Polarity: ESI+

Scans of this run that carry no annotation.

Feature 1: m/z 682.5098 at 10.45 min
very strong (> 60 %) at m/z 267.1629 275.0919 345.8267 481.2344 521.1199 552.3380 608.4485 663.4615 679.4656 680.4778.
strong (25–60 %) at m/z 85.1024 101.0949 133.0922 150.9988 226.9512 343.1645 350.1636 382.0328 400.9827 422.9429 426.3361 451.1925 455.0709 472.7761 509.2870 533.3760 638.4850 652.9835.

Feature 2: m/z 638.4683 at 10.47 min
very strong (> 60 %) at m/z 638.4701.
medium (5–25 %) at m/z 133.9818 150.9937 164.0801 275.9263 381.0596 467.3702 495.3303 613.4692 625.9910 635.4437 636.5837.
weak (≤ 5 %) at m/z 120.9882 216.1058 264.2062 299.2318 306.0599 309.2029 310.3148 350.8493 367.1352 472.9744 504.9639 528.9087 571.0697 572.0194 577.4329 616.3887.

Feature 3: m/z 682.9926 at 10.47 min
very strong (> 60 %) at m/z 682.9953.
strong (25–60 %) at m/z 123.0595 133.0872 147.0047 159.0347 174.9749 293.0961 309.1728 346.1592 351.0653 356.2361 403.9267 440.2052 477.8508 479.1205 486.9724 511.0541 524.2266 553.3572 575.9944 640.4453 663.4446 668.0723 679.9810 681.0046 681.2567 681.3657.
medium (5–25 %) at m/z 228.9911.

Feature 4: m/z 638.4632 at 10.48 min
very strong (> 60 %) at m/z 638.4648.
medium (5–25 %) at m/z 85.1001 162.9905 183.9951 190.8984 193.0674 197.0551 223.0386 223.0843 235.1200 278.0373 282.1373 285.2700 307.1692 338.2887 351.2194 402.0528 407.8933 418.9921 436.8994 475.3176 522.9346 533.0037 570.9957 579.2789 612.4606 615.5622 636.9619.

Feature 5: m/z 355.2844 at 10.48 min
very strong (> 60 %) at m/z 355.2807.
strong (25–60 %) at m/z 353.2709.
medium (5–25 %) at m/z 80.9465 90.0520 120.9908 133.9768 135.0026 155.0360 160.0856 176.0805 185.1133 186.0108 198.0475 199.0296 209.0499 229.9051 325.1591 338.2035 353.1720 353.2397.

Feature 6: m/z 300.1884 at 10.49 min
very strong (> 60 %) at m/z 300.1843.
strong (25–60 %) at m/z 155.0939 163.1080 174.9580 175.1229 209.8978 231.0589 252.8757 254.9598 283.1734.
medium (5–25 %) at m/z 115.9680 298.2139.

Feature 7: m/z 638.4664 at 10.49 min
very strong (> 60 %) at m/z 638.4694.
medium (5–25 %) at m/z 85.1016 97.1007 282.1139 285.2772 287.0035 307.1524 311.1465 320.2365 337.1080 352.1717 391.9505 456.9401 465.2697 535.9471 581.3727 619.7433 635.4366 635.4611.
weak (≤ 5 %) at m/z 117.0888 211.0934 277.0482 296.9935 299.7410 323.1672 327.1534 569.0276 612.9095.

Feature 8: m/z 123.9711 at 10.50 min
very strong (> 60 %) at m/z 83.0627.
strong (25–60 %) at m/z 107.0602.
